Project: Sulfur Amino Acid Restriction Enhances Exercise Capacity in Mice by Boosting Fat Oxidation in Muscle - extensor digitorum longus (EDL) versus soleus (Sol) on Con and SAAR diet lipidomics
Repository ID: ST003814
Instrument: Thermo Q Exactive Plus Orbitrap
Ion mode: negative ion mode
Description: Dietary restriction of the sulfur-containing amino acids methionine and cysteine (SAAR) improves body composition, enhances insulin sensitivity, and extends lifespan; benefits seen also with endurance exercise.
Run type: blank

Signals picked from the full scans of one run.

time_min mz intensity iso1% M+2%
6.29 399.239 5.7e4 - -
6.29 559.277 3.4e4 - -
6.29 567.261 2.0e4 - -
6.32 565.287 4.3e4 - -
6.32 603.303 3.6e4 - -
6.32 329.176 3.5e4 - -
6.32 333.800 2.4e4 - -
6.32 677.340 2.4e4 - -
6.32 316.833 2.3e4 - -
6.34 619.335 2.6e4 - -
6.34 585.291 2.1e4 - -
6.34 536.025 2.0e4 - -
6.34 389.219 2.0e4 - -
6.34 273.098 1.8e4 - -
6.34 557.262 1.6e4 - -
6.37 464.178 3.8e4 - -
6.37 331.123 2.6e4 - -
6.37 621.314 2.3e4 - -
6.37 577.324 2.1e4 - -
6.37 541.265 1.9e4 - -
6.39 311.187 5.6e4 - -
6.39 437.159 4.1e4 - -
6.39 321.876 3.7e4 - -
6.39 589.288 3.6e4 - -
6.39 543.281 3.5e4 - -
6.39 417.250 2.9e4 - -
6.39 549.256 2.6e4 - -
6.42 469.185 6.3e4 - -
6.42 462.207 5.8e4 - -
6.42 319.879 5.3e4 - -
6.42 551.271 4.5e4 - -
6.42 587.308 4.2e4 - -
6.42 633.314 3.1e4 - -
6.42 216.132 2.9e4 - -
6.42 518.270 2.2e4 - -
6.42 675.361 2.1e4 - -
6.44 355.856 6.2e4 - -
6.44 357.853 5.6e4 - -
6.44 527.227 4.2e4 - -
6.44 401.255 4.0e4 - -
6.44 496.204 3.2e4 - -
6.44 629.318 2.4e4 - -
6.47 511.232 4.7e4 - -
6.47 559.313 4.2e4 - -
6.47 341.180 3.1e4 - -
6.47 554.246 3.0e4 - -
6.47 487.292 2.7e4 - -
6.47 335.797 2.6e4 - -
6.47 623.329 2.1e4 - -
6.49 235.098 5.9e4 - -
6.49 273.171 5.2e4 - -
6.49 538.251 3.5e4 - -
6.49 617.319 3.1e4 - -
6.49 270.171 2.9e4 - -
6.49 483.260 2.6e4 - -
6.49 359.850 2.0e4 - -
6.49 208.062 2.0e4 - -
6.51 345.229 4.3e4 - -
6.51 373.271 3.4e4 - -
6.51 557.298 3.4e4 - -
6.51 268.192 2.9e4 - -
6.51 469.245 2.8e4 - -
6.51 272.195 2.8e4 - -
6.51 415.984 2.6e4 - -
6.51 337.166 2.5e4 - -
6.51 251.093 2.3e4 - -
6.51 534.263 2.1e4 - -
6.51 335.150 2.0e4 - -
6.51 513.232 1.9e4 - -
6.54 612.289 3.0e4 - -
6.54 520.010 3.0e4 - -
6.54 255.952 2.9e4 - -
6.54 431.266 2.5e4 - -
6.54 257.949 2.4e4 - -
6.56 793.383 5.2e4 53 -
6.56 589.324 4.4e4 - -
6.56 573.293 4.0e4 - -
6.56 387.239 3.5e4 - -
6.56 285.126 3.1e4 - -
6.56 301.130 2.0e4 - -
6.56 509.217 2.0e4 - -
6.56 673.346 1.8e4 - -
6.59 417.192 3.8e4 - -
6.59 499.292 3.6e4 - -
6.59 518.013 2.8e4 - -
6.59 527.286 2.8e4 - -
6.59 453.250 2.7e4 - -
6.59 679.356 2.3e4 - -
6.59 569.274 2.3e4 - -
6.59 536.235 2.1e4 - -
6.59 687.361 1.7e4 - -
6.61 596.294 3.3e4 - -
6.61 273.207 3.3e4 - -
6.61 594.277 2.9e4 - -
6.61 578.283 2.7e4 - -
6.61 381.193 2.4e4 - -
6.61 645.314 2.1e4 - -
6.64 571.313 3.3e4 - -
6.64 633.351 3.2e4 - -
6.66 607.334 3.7e4 - -
6.66 355.196 2.8e4 - -
6.66 478.238 2.4e4 - -
6.66 663.324 2.0e4 - -
6.66 453.190 2.0e4 - -
6.66 467.265 1.8e4 - -
6.69 295.192 4.8e4 - -
6.69 475.292 3.9e4 - -
6.69 213.015 3.5e4 - -
6.69 665.339 3.4e4 - -
6.69 305.140 3.2e4 - -
6.69 435.224 3.0e4 - -
6.69 576.311 2.5e4 - -
6.69 491.287 2.4e4 - -
6.69 652.320 2.3e4 - -
6.69 243.088 1.8e4 - -
6.71 591.339 6.0e4 - -
6.71 457.281 4.8e4 - -
6.71 455.266 4.4e4 - -
6.71 601.324 4.0e4 - -
6.71 647.330 3.6e4 - -
6.71 529.302 3.3e4 - -
6.71 497.276 2.8e4 - -
6.71 585.328 2.5e4 - -
6.71 691.356 2.4e4 - -
6.71 217.145 2.3e4 - -
6.71 299.007 2.0e4 - -
6.71 613.324 2.0e4 - -
6.71 327.164 1.9e4 - -
6.74 663.360 2.7e4 - -
6.74 297.048 2.5e4 - -
6.74 511.291 2.4e4 - -
6.74 444.334 2.2e4 - -
6.76 703.355 2.1e4 - -
6.78 371.244 6.1e4 - -
6.78 368.025 4.4e4 - -
6.78 211.036 3.2e4 - -
6.78 370.022 3.1e4 - -
6.78 425.255 3.0e4 - -
6.78 661.345 2.9e4 - -
6.78 645.350 2.8e4 - -
6.78 719.385 1.8e4 - -
6.81 357.229 6.2e4 - -
6.81 285.063 5.8e4 - -
6.81 225.025 5.5e4 - -
6.81 463.234 4.3e4 - -
6.81 275.129 4.2e4 - -
6.81 381.229 3.1e4 - -
6.81 578.071 2.9e4 - -
6.81 657.444 2.9e4 - -
6.81 469.365 2.9e4 - -
6.81 580.068 2.5e4 - -
6.81 587.344 2.4e4 - -
6.81 541.303 2.4e4 - -
6.81 444.034 1.9e4 - -
6.83 341.985 4.9e4 - -
6.83 279.127 4.1e4 - -
6.83 539.229 3.5e4 - -
6.83 497.218 2.2e4 - -
6.83 282.208 1.8e4 - -
6.86 631.335 3.4e4 - -
6.86 328.222 3.2e4 - -
6.86 659.328 3.0e4 - -
6.86 705.371 2.6e4 - -
6.86 659.366 2.1e4 - -
6.88 309.102 3.5e4 - -
6.88 575.344 2.9e4 - -
6.88 302.206 2.7e4 - -
6.88 669.445 2.6e4 - -
6.88 569.334 2.5e4 - -
6.88 695.302 2.3e4 - -
6.88 599.344 2.3e4 - -
6.88 525.305 1.9e4 - -
6.91 235.122 4.0e4 - -
6.91 555.318 2.8e4 - -
6.91 445.281 2.5e4 - -
6.91 352.213 2.5e4 - -
6.91 259.192 2.3e4 - -
6.91 631.371 2.2e4 - -
6.93 329.197 5.2e4 - -
6.93 615.340 3.0e4 - -
6.93 273.098 2.7e4 - -
6.93 359.244 2.7e4 - -
6.93 459.297 2.6e4 - -
6.93 269.103 1.9e4 - -
6.95 649.345 4.9e4 - -
6.95 439.271 3.8e4 - -
6.95 415.271 3.5e4 - -
6.95 295.138 3.3e4 - -
6.95 543.318 3.1e4 - -
6.95 647.366 2.8e4 - -
6.95 278.148 2.6e4 - -
6.95 231.160 2.3e4 - -
6.95 333.208 2.1e4 - -
6.95 226.145 1.8e4 - -
6.98 775.372 5.9e4 51 -
6.98 413.255 5.2e4 - -
6.98 511.234 4.5e4 - -
6.98 501.308 3.6e4 - -
6.98 469.281 3.6e4 - -
6.98 727.486 3.5e4 - -
6.98 513.307 3.1e4 - -
6.98 555.354 2.7e4 - -
6.98 211.170 2.6e4 - -
6.98 256.164 2.0e4 - -
7.00 383.244 6.3e4 - -
7.00 519.260 5.7e4 - -
7.00 472.010 5.6e4 - -
7.00 471.297 4.2e4 - -
7.00 511.328 3.7e4 - -
7.00 557.334 3.3e4 - -
7.00 380.281 3.2e4 - -
7.00 210.158 3.2e4 - -
7.00 515.323 3.1e4 - -
7.00 319.155 3.0e4 - -
7.00 365.197 2.7e4 - -
7.00 212.137 2.6e4 - -
7.00 571.349 2.4e4 - -
7.00 539.322 2.3e4 - -
7.00 629.355 2.2e4 - -
7.00 313.130 2.0e4 - -
7.03 427.270 5.5e4 - -
7.03 391.978 4.7e4 - -
7.03 247.171 4.2e4 - -
7.03 402.007 3.7e4 - -
7.03 479.175 3.7e4 - -
7.03 483.297 3.0e4 - -
7.03 372.166 3.0e4 - -
7.03 237.077 2.1e4 - -
7.03 223.170 2.1e4 - -
7.05 470.013 5.5e4 - -
7.05 443.198 5.1e4 - -
7.05 506.193 3.4e4 - -
7.05 261.150 3.3e4 - -
7.05 443.302 3.2e4 - -
7.05 321.208 3.0e4 - -
7.05 265.108 2.4e4 - -
7.05 365.234 2.3e4 - -
7.05 495.296 2.2e4 - -
7.05 569.370 2.2e4 - -
7.05 335.187 2.1e4 - -
7.05 761.357 2.0e4 - -
7.05 483.133 2.0e4 - -
7.07 369.229 5.3e4 - -
7.07 219.103 4.6e4 - -
7.07 497.312 3.7e4 - -
7.07 529.338 2.8e4 - -
7.07 247.134 2.6e4 - -
7.07 393.101 2.5e4 - -
7.07 301.130 2.0e4 - -
7.07 523.328 1.8e4 - -
7.10 312.226 5.7e4 - -
7.10 356.172 4.5e4 - -
7.10 331.249 4.2e4 - -
7.10 293.016 3.8e4 - -
7.10 453.286 3.8e4 - -
7.10 467.302 3.7e4 - -
7.10 423.276 3.5e4 - -
7.10 373.260 3.0e4 - -
7.10 531.317 2.8e4 - -
7.10 245.176 2.6e4 - -
7.10 437.291 2.5e4 - -
7.10 543.354 2.3e4 - -
7.10 553.338 2.3e4 - -
7.10 301.239 2.2e4 - -
7.10 237.114 2.0e4 - -
7.10 442.290 1.9e4 - -
7.12 425.291 6.2e4 - -
7.12 420.038 5.0e4 - -
7.12 381.265 4.9e4 - -
7.12 585.288 4.6e4 - -
7.12 485.312 4.3e4 - -
7.12 240.132 3.5e4 - -
7.12 378.154 3.4e4 - -
7.12 371.172 2.3e4 - -
7.12 569.333 1.9e4 - -
7.15 429.286 4.1e4 - -
7.15 281.213 3.4e4 - -
7.15 377.258 3.1e4 - -
7.15 831.570 3.0e4 - -
7.15 407.169 3.0e4 - -
7.15 351.135 2.9e4 - -
7.15 330.237 2.8e4 - -
7.15 409.260 2.7e4 - -
7.15 689.376 2.4e4 - -
7.15 613.360 2.1e4 - -
7.17 224.827 4.7e4 - -
7.17 353.233 4.6e4 - -
7.17 329.153 4.4e4 - -
7.17 527.323 3.5e4 - -
7.17 341.281 3.4e4 - -
7.17 457.183 3.2e4 - -
7.17 404.150 3.2e4 - -
7.17 541.338 3.1e4 - -
7.17 339.869 2.2e4 - -
7.20 499.328 4.8e4 - -
7.20 469.317 4.7e4 - -
7.20 311.975 4.6e4 - -
7.20 323.107 4.5e4 - -
7.20 337.202 4.1e4 - -
7.20 362.292 3.5e4 - -
7.20 273.207 3.4e4 - -
7.20 416.375 3.3e4 - -
7.20 205.123 3.2e4 - -
7.20 395.244 3.2e4 - -
7.20 242.148 2.9e4 - -
7.20 525.343 2.9e4 - -
7.20 551.306 2.6e4 - -
7.20 236.137 2.6e4 - -
7.20 401.986 2.5e4 - -
7.20 349.203 2.3e4 - -
7.20 329.176 2.2e4 - -
7.22 567.261 5.4e4 50 -
7.22 355.112 4.4e4 - -
7.22 495.381 3.4e4 - -
7.22 335.223 3.4e4 - -
7.22 374.291 2.6e4 - -
7.22 263.772 1.9e4 - -
7.24 471.333 4.4e4 - -
7.24 457.318 4.4e4 - -
7.24 461.159 2.8e4 - -
7.24 264.853 2.2e4 - -
7.24 258.921 2.0e4 - -
7.27 455.302 5.2e4 - -
7.27 395.281 3.3e4 - -
7.27 467.244 3.3e4 - -
7.27 502.302 2.3e4 - -
7.27 403.983 1.8e4 - -
7.29 297.318 3.4e4 - -
7.29 255.953 2.3e4 - -
7.29 333.170 2.0e4 - -
7.29 599.381 1.8e4 - -
7.32 705.410 5.2e4 - -
7.32 411.275 4.3e4 - -
7.32 481.317 3.5e4 - -
7.32 513.343 3.4e4 - -
7.32 503.247 2.1e4 - -
7.32 567.354 2.0e4 - -
7.32 237.077 1.6e4 - -
7.34 434.931 5.2e4 - -
7.34 439.307 5.0e4 - -
7.34 242.184 4.5e4 - -
7.34 436.929 3.6e4 - -
7.34 394.152 3.2e4 - -
7.34 391.176 3.1e4 - -
7.34 429.322 2.8e4 - -
7.34 495.333 2.5e4 - -
7.34 451.307 2.4e4 - -
7.34 509.348 2.2e4 - -
7.34 515.359 2.0e4 - -
7.36 337.239 5.4e4 - -
7.36 219.855 3.8e4 - -
7.36 404.105 3.4e4 - -
7.36 203.108 3.1e4 - -
7.36 539.359 2.4e4 - -
7.36 262.856 2.4e4 - -
7.36 257.952 2.2e4 - -
7.36 483.133 1.8e4 - -
7.36 299.829 1.6e4 - -
7.39 410.072 4.0e4 - -
7.39 415.307 2.9e4 - -
7.39 319.828 2.5e4 - -
7.39 344.253 2.4e4 - -
7.39 511.249 2.2e4 - -
7.39 321.876 2.2e4 - -
7.39 465.322 2.1e4 - -
7.39 428.310 2.1e4 - -
7.39 443.338 2.0e4 - -
7.39 319.817 1.9e4 - -
7.41 527.359 3.5e4 - -
7.41 446.049 3.2e4 - -
7.41 219.139 3.2e4 - -
7.41 343.286 2.6e4 - -
7.41 242.083 2.6e4 - -
7.41 257.686 2.4e4 - -
7.41 438.178 2.2e4 - -
7.41 553.375 2.1e4 - -
7.41 214.145 2.0e4 - -
7.44 506.204 5.7e4 - -
7.44 222.830 4.3e4 - -
7.44 557.178 3.9e4 - -
7.44 479.185 3.1e4 - -
7.44 359.244 2.5e4 - -
7.44 585.233 2.5e4 - -
7.44 645.327 2.3e4 - -
7.44 279.857 2.2e4 - -
7.44 503.322 2.1e4 - -
7.44 479.229 2.1e4 - -
7.46 421.503 3.2e4 - -
7.46 485.132 2.8e4 - -
7.46 264.853 2.5e4 - -
7.46 305.176 2.2e4 - -
7.49 310.989 5.1e4 - -
7.49 351.218 3.0e4 - -
7.49 448.046 2.7e4 - -
7.49 412.069 2.5e4 - -
7.49 479.301 2.2e4 - -
7.49 238.072 2.2e4 - -
7.51 483.333 5.5e4 32 -
7.51 341.830 2.8e4 - -
7.51 283.119 2.5e4 - -
